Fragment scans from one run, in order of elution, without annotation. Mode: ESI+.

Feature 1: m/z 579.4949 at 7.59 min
strong (>30%): 579.4920
medium (5-30%): 237.0876 577.3436 577.3968
weak (<5%): 122.0628 123.0065 137.0225 163.0412 165.0237 179.0436 181.0546 195.0372 223.1060 235.0702 267.0984 283.0966 284.0999 291.0681 307.1331 323.1372 576.4264 577.5637

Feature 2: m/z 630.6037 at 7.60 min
strong (>30%): 283.2450 311.2791
medium (5-30%): 284.2481 312.2831

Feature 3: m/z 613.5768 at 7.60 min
strong (>30%): 283.2460 311.2787
medium (5-30%): 123.0065 284.2490 312.2816
weak (<5%): 237.0897 253.1155 283.0944 313.2867 323.1326 329.1442 611.3328

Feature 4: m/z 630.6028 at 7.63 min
strong (>30%): 283.2464 311.2795
medium (5-30%): 284.2502 312.2832
weak (<5%): 329.1428

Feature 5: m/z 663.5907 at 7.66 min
strong (>30%): 661.5743 663.5901
medium (5-30%): 439.1946 495.2606 496.2625 551.3248
weak (<5%): 607.3887

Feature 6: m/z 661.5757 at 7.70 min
strong (>30%): 661.5768
medium (5-30%): 439.1935 495.2604 496.2633 551.3279 552.3271 607.3904
weak (<5%): 123.0042 197.0509 211.0753 223.0699 237.0861 271.0977 305.1219 323.1339 325.1493 329.1398 363.1647 369.1842 383.1265 608.3969 659.3901

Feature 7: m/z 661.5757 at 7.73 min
strong (>30%): 661.5756
medium (5-30%): 439.2003 495.2622 496.2631 551.3292 607.3906
weak (<5%): 121.0257 123.0058 195.0742 209.0542 211.0668 237.0844 267.1063 271.1028 279.1017 369.1434 383.1278 385.1761 440.1967 552.3323 608.3915 659.5397

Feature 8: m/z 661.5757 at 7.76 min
strong (>30%): 661.5755
medium (5-30%): 439.1983 495.2625 496.2641 551.3251
weak (<5%): 123.0068 137.0216 195.0702 197.0526 209.0466 211.0746 223.0706 237.0841 319.1335 329.1410 351.1722 383.1275 552.3254 607.3915 608.3877 659.4907 659.5840

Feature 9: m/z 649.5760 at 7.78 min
strong (>30%): 649.5741
medium (5-30%): 181.0563 197.0528 323.1298 647.5588
weak (<5%): 123.0046 137.0212 173.0512 183.0373 209.0570 237.0856 251.1077 295.1380 319.1073 325.1447 329.1435 330.1456 367.1564 646.4993 647.3722 647.4240 647.4595

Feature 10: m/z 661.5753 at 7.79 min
strong (>30%): 661.5761
medium (5-30%): 439.1947 495.2610 551.3251 607.3891
weak (<5%): 123.0045 181.0547 183.0352 193.0575 197.0532 237.0833 239.0719 327.1278 329.1417 365.1801 369.1720 440.1989 496.2617 552.3322 608.3970 659.4745 659.5675

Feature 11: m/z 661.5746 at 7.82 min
strong (>30%): 661.5747
medium (5-30%): 439.1949 495.2612 496.2621 551.3251 607.3904
weak (<5%): 123.0028 181.0541 197.0506 209.0510 223.0697 237.0898 253.1189 267.1009 277.1243 309.1513 329.1519 383.1362 440.1974 552.3268 608.3958 659.4283

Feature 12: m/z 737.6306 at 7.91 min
strong (>30%): 737.6282
weak (<5%): 177.0601 195.0724 197.0531 221.0895 289.1272 309.1140 323.1302 329.1430 335.1719 354.3282 385.1697 423.1973 474.3869 495.2492 497.2800 734.6300 735.3448 735.5224 735.6102 735.6436 735.7010

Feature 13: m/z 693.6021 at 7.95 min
strong (>30%): 693.6031
weak (<5%): 123.0065 124.9827 181.0506 197.0522 209.0567 211.0690 237.0919 251.1040 255.1007 279.1382 285.1129 295.1354 349.1508 385.1764 387.1833 607.3994 690.6101 691.3605 691.4614 691.5141 691.6139

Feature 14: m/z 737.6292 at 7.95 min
strong (>30%): 737.6296
weak (<5%): 123.0041 197.0529 209.0504 223.0681 237.0890 253.0864 279.1004 295.1351 309.1537 323.1334 329.1495 367.1602 381.1714 383.1524 423.1847 552.3331 607.3978 734.6354 735.3813 735.4972 735.6449

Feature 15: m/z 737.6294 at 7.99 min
strong (>30%): 737.6289
medium (5-30%): 735.6425
weak (<5%): 80.0043 111.0754 123.0043 137.0216 179.0389 197.0503 209.0508 211.0676 237.0838 251.1070 253.0812 267.1049 293.1227 295.1393 355.1315 385.1723 495.2702 734.6589 735.4053 735.4789

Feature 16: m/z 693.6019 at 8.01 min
strong (>30%): 693.6011
weak (<5%): 123.0034 137.0222 179.0357 197.0528 209.0540 237.0868 253.0887 255.1017 295.1375 329.1429 365.1854 377.1380 381.1815 411.1608 551.3096 607.3848 690.6042 691.3177 691.3579 691.4704 691.6208

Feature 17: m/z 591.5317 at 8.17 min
strong (>30%): 591.5316
medium (5-30%): 589.4299
weak (<5%): 123.0055 137.0241 177.0596 181.0549 195.0697 197.0504 211.0702 237.0859 253.1269 267.1018 307.1035 323.1270 325.1243 339.1331 503.3940 505.2265 588.5465 589.2749 589.3249 589.5440

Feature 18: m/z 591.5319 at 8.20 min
strong (>30%): 591.5324
weak (<5%): 122.0597 137.0245 179.0391 181.0560 197.0493 209.0530 211.0668 251.1053 265.1203 279.1024 293.1209 297.1147 323.1698 329.1433 337.1843 349.1511 381.1777 588.5507 589.3281 589.3755 589.4366

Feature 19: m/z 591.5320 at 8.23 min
strong (>30%): 591.5319
weak (<5%): 88.0676 122.0581 123.0038 137.0224 139.0403 144.0147 181.0536 193.0583 195.0723 209.0532 213.0864 221.0877 295.1363 318.9128 329.1439 349.1563 349.1892 588.5469 589.3153 589.4266 589.5563

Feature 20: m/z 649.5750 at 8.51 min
strong (>30%): 649.5748
weak (<5%): 123.0064 137.0209 139.0470 173.0469 179.0757 197.0524 211.0767 221.0917 293.1172 311.1301 323.1313 327.1715 329.1465 343.1576 377.1674 379.1993 646.5837 647.3607 647.4404 647.4814 647.5963

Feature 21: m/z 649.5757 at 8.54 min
strong (>30%): 649.5748
weak (<5%): 123.0050 137.0231 173.0474 181.0548 193.0545 194.0586 197.0512 209.0525 237.0879 267.1001 271.0928 325.1544 329.1455 347.2401 349.1870 363.1619 369.1774 379.1737 646.5640 647.4040 647.6017

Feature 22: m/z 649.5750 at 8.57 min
strong (>30%): 649.5756
weak (<5%): 123.0047 137.0240 181.0542 197.0514 209.0548 211.0657 221.0905 237.0888 253.0844 267.0999 271.0925 295.1339 309.1472 323.1389 329.1378 349.1511 351.1595 357.1402 379.1647 647.3595 647.5872

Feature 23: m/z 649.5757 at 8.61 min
strong (>30%): 649.5759
weak (<5%): 123.0044 137.0239 195.0714 209.0541 233.0878 251.1109 255.1003 295.0996 307.1380 309.1490 311.1352 323.1367 329.1448 333.1507 335.1347 335.1750 351.1593 367.2673 579.9227 647.4681 647.5848

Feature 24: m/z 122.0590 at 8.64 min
strong (>30%): 122.0583
medium (5-30%): 79.0075 80.0104 95.0050 105.0037 106.0255 107.0333 108.0364 120.0432
weak (<5%): 81.0240 91.0100 94.0219 106.0059

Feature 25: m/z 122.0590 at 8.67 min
strong (>30%): 106.0248 122.0589
medium (5-30%): 79.0081 95.0050 107.0326 120.0438
weak (<5%): 76.9917 81.0248 91.0096 94.0226 105.0059

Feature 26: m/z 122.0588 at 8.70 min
strong (>30%): 122.0585
medium (5-30%): 79.0079 95.0054 106.0247 107.0316 120.0430
weak (<5%): 76.9901 81.0235 105.0033 105.0278 108.0364

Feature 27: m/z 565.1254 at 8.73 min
strong (>30%): 565.1253
medium (5-30%): 436.9646
weak (<5%): 104.9524 148.8912 184.8654 186.9675 237.0865 257.9806 258.9800 295.1301 318.9071 331.9133 340.1255 422.9406 423.9585 437.9697 438.9716 525.3294 529.8889 563.1129 563.2733 563.3682

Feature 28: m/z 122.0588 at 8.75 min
strong (>30%): 122.0582
medium (5-30%): 79.0073 95.0055 105.0034 106.0258 107.0327 120.0418
weak (<5%): 81.0227 108.0378

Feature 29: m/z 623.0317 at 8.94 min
strong (>30%): 540.0032 623.0332
medium (5-30%): 331.9403 393.9611 413.9715 415.9639 455.9787 475.9896 477.9821 541.0082 558.0131 559.0256
weak (<5%): 269.9191 291.9223 395.9528 457.9766 478.9845 494.0005

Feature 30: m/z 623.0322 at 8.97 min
strong (>30%): 477.9840 540.0026 558.0145 623.0319
medium (5-30%): 331.9389 351.9483 393.9599 413.9684 415.9638 455.9796 457.9769 475.9870 478.9826 541.0030
weak (<5%): 269.9172 287.9291 289.9245 309.9373 349.9573

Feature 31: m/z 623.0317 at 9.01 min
strong (>30%): 477.9847 540.0037 558.0155 623.0323
medium (5-30%): 287.9283 289.9270 331.9381 351.9485 393.9621 413.9690 415.9630 455.9800 457.9736 475.9888 541.0078
weak (<5%): 125.9556 353.9428 478.9804

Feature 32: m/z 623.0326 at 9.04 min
strong (>30%): 477.9826 540.0031 558.0127 623.0319
medium (5-30%): 331.9402 351.9468 393.9599 413.9672 415.9636 455.9796 457.9780 475.9874 541.0068
weak (<5%): 289.9258 478.9858 559.0154

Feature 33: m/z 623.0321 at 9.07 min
strong (>30%): 477.9838 540.0027 623.0319
medium (5-30%): 289.9262 331.9407 351.9470 373.9529 393.9615 413.9687 415.9615 455.9813 457.9779 475.9884 541.0049 558.0138
weak (<5%): 290.9121 311.9331 353.9439 559.0137

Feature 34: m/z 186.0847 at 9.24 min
strong (>30%): 140.9800 163.9994 186.0854
medium (5-30%): 60.9363 62.9319 82.0192 84.9157 96.9652 98.9327 100.0335 101.9049 104.9524 120.9700 126.9307 132.9631 136.9966 138.9825 145.9865 158.9940 162.0096 162.9876 180.9998

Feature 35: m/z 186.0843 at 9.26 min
strong (>30%): 82.0198 140.9790 163.9989 186.0856
medium (5-30%): 78.9513 94.0232 96.9655 98.9308 98.9616 100.9771 102.9288 104.9517 116.9340 117.9404 118.9805 122.9663 132.9633 136.9946 138.9832 145.9861 162.9883 181.0018

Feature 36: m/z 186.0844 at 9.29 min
strong (>30%): 140.9798 163.9987 186.0853
medium (5-30%): 78.9506 82.0191 96.9652 98.9329 98.9615 100.0342 104.9526 116.9334 118.9298 120.9711 122.9675 132.9630 138.9842 139.9949 145.9867 152.9751 158.9924 162.9881 180.9995

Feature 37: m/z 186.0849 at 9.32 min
strong (>30%): 138.9832 140.9810 186.0844
medium (5-30%): 60.9364 78.9500 82.0204 83.0050 96.9654 98.9618 101.9081 116.9333 120.9695 122.9679 132.9647 136.9967 139.9951 145.9849 162.9893 164.0010 180.9995
weak (<5%): 104.9528 158.9910

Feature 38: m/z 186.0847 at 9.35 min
strong (>30%): 138.9839 140.9794 186.0838
medium (5-30%): 60.9367 82.0199 83.0046 96.9645 98.9616 100.0335 102.9546 116.9347 118.9850 120.9697 122.9648 138.0575 145.9858 158.9955 162.9865 163.9980 181.0001
weak (<5%): 78.9519 94.0223

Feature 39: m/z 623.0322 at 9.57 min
strong (>30%): 477.9841 540.0027 623.0314
medium (5-30%): 331.9393 351.9475 393.9600 413.9677 415.9613 455.9801 475.9881 541.0058 558.0131
weak (<5%): 289.9247 291.9215 329.9444 457.9792 559.0168

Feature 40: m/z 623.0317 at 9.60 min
strong (>30%): 477.9838 540.0029 623.0324
medium (5-30%): 289.9280 331.9401 351.9484 393.9602 413.9671 415.9641 455.9787 457.9786 475.9876 541.0057 558.0139
weak (<5%): 290.9101 353.9423 373.9533 395.9572

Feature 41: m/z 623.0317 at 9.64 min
strong (>30%): 477.9836 540.0026 623.0314
medium (5-30%): 289.9261 331.9392 351.9481 393.9607 413.9689 415.9643 455.9817 457.9759 475.9862 541.0057 558.0139
weak (<5%): 287.9306 353.9430 478.9821

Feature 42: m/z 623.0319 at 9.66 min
strong (>30%): 477.9837 540.0025 623.0315
medium (5-30%): 289.9272 331.9403 351.9481 353.9433 393.9612 413.9685 415.9639 455.9806 457.9774 475.9872 541.0063 558.0143
weak (<5%): 287.9309 373.9539

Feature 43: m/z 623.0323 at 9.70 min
strong (>30%): 477.9835 540.0028 623.0317
medium (5-30%): 331.9394 351.9474 393.9607 413.9683 415.9651 455.9814 475.9872 541.0057 558.0136
weak (<5%): 289.9256 353.9422 457.9759 559.0168

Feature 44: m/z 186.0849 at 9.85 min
strong (>30%): 82.0196 138.9836 186.0842
medium (5-30%): 83.0031 100.0341 116.9307 120.9698 140.9800 162.9872 181.0005
weak (<5%): 79.0034 84.0362 91.0122 96.9657 100.9749 102.9556 118.9313 123.0427 130.9676 131.9387 137.0026 138.0562

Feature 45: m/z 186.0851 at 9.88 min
strong (>30%): 138.9831 186.0848
medium (5-30%): 82.0201 83.0039 96.9637 120.9684 140.9804 144.9740 162.9879 181.0015
weak (<5%): 91.0106 94.0226 100.9778 113.9237 116.9319 118.9852 122.9642 131.9378 132.9627 138.0566 150.0608 174.9565

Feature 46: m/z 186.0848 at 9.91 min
strong (>30%): 138.9839 186.0849
medium (5-30%): 82.0194 116.9362 120.9698 138.0557 140.9805 162.9884 181.0019
weak (<5%): 81.0248 83.0029 85.0198 95.0069 96.9663 100.0343 102.9579 118.9891 139.9887 144.9746 162.0038 163.9972 168.0746

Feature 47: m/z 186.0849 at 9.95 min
strong (>30%): 186.0850
medium (5-30%): 82.0192 83.0032 120.9701 137.0012 138.9841 162.9869 181.0016
weak (<5%): 81.0239 90.9048 96.9660 100.0326 102.9556 116.9319 118.9302 119.0341 119.9196 123.0305 133.0659 138.0573 140.9801 145.9854

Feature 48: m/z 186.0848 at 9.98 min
strong (>30%): 138.9828 186.0844
medium (5-30%): 82.0206 120.9704 138.0580 181.0001
weak (<5%): 60.9345 66.9922 81.0250 83.0027 94.0232 96.9640 100.0337 100.9753 116.9309 117.9416 118.9274 118.9891 123.0432 136.9145 150.0573 162.9870

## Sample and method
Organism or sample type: Pseudo-nitzschia multistriata
MS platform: impact HD
Preparation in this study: Cells dried and extracted with methanol; supernatants extracted by C18 solid phase extraction and eluted with methanol. UPLC Kinetex C18 column, Bruker Maxis Impact Q-TOF, ESI positive mode.
Material: culture supernatant (exometabolome)
Extract: methanol; C18 solid phase extraction
Dataset: Pseudo-nitzschia multistriata
MassIVE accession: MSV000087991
